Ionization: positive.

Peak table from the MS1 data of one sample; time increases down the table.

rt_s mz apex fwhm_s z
924 568.594 4.3e1 4 -
924 674.660 3.6e1 13 -
924 688.675 2.9e1 6 -
924 523.512 2.3e1 5 -
924 645.615 1.9e1 5 -
924 702.691 1.6e1 4 -
924 138.982 3.5e1 5 -
924 494.483 3.5e1 12 -
924 549.523 2.8e1 9 -
924 672.637 2.5e1 4 -
924 598.563 2.3e1 4 -
924 113.520 1.3e1 16 -
925 552.550 6.1e1 7 -
925 567.566 3.1e1 6 -
925 563.535 3.0e1 7 -
925 625.651 2.5e1 7 -
925 117.965 1.9e1 15 -
925 671.631 1.8e1 6 -
925 658.519 1.1e1 5 -
925 105.956 9.0e0 5 -
925 602.569 4.7e1 4 1
925 648.655 4.2e1 4 -
925 632.614 4.2e1 5 -
925 687.642 2.0e1 6 -
925 706.723 1.9e1 3 -
925 928.261 1.7e1 8 -
925 452.418 1.7e1 3 -
925 713.665 1.0e1 5 -
925 102.091 1.0e1 6 -
926 622.641 5.5e1 5 -
926 592.580 4.8e1 4 -
926 646.638 4.7e1 4 -
926 676.676 3.2e1 4 -
926 672.654 2.8e1 5 -
926 589.550 2.4e1 9 -
926 661.639 2.3e1 5 -
926 103.958 2.2e1 6 -
926 101.968 1.6e1 6 -
926 112.090 9.5e0 5 -
926 551.547 3.7e1 6 -
926 511.511 3.2e1 3 -
926 506.479 2.8e1 11 -
926 146.982 2.4e1 7 -
926 700.668 2.0e1 4 -
926 113.965 1.6e1 11 -
926 302.987 1.1e1 3 -
926 513.542 1.1e1 3 -
926 183.959 1.0e1 4 -
927 650.656 4.4e1 5 -
927 494.472 4.3e1 7 -
927 100.962 2.8e1 10 -
927 480.461 2.6e1 5 -
927 637.646 2.4e1 10 -
927 369.303 1.6e1 5 -
927 246.883 1.1e1 5 -
927 546.505 4.6e1 20 -
927 284.919 4.2e1 6 -
927 629.594 1.7e1 8 -
927 744.589 1.4e1 4 -
928 566.574 6.3e1 18 1
928 534.507 4.5e1 10 -
928 660.646 3.8e1 8 -
928 595.604 2.7e1 3 -
928 642.599 2.5e1 7 -
928 525.516 2.5e1 8 -
928 495.485 1.6e1 9 -
928 401.293 1.4e1 3 -
928 125.975 1.3e1 15 -
928 520.494 3.8e1 5 -
928 664.680 3.5e1 6 -
928 561.519 2.1e1 3 -
928 571.493 1.7e1 3 -
928 653.683 1.3e1 5 -
929 581.577 4.1e1 6 -
929 146.985 3.3e1 5 -
929 621.619 3.2e1 5 -
929 453.786 2.9e1 5 -
929 575.549 2.6e1 3 -
929 628.587 2.5e1 6 -
929 102.515 1.0e1 5 -
930 576.557 5.5e1 27 -
930 617.579 2.6e1 6 -
930 569.584 2.5e1 4 -
930 467.300 2.1e1 4 -
930 509.497 2.0e1 5 -
930 533.477 1.9e1 5 -
930 684.634 1.8e1 6 -
930 734.749 1.6e1 4 -
930 302.908 1.2e1 4 -
930 463.398 8.1e0 5 -
930 578.568 5.6e1 18 -
930 520.483 2.9e1 4 -
930 492.457 2.2e1 14 -
930 612.557 2.1e1 3 -
930 615.563 2.0e1 5 -
930 167.994 1.8e1 7 -
931 608.614 5.9e1 11 -
931 614.581 3.4e1 8 -
931 453.791 3.0e1 3 -
931 539.552 2.5e1 3 -
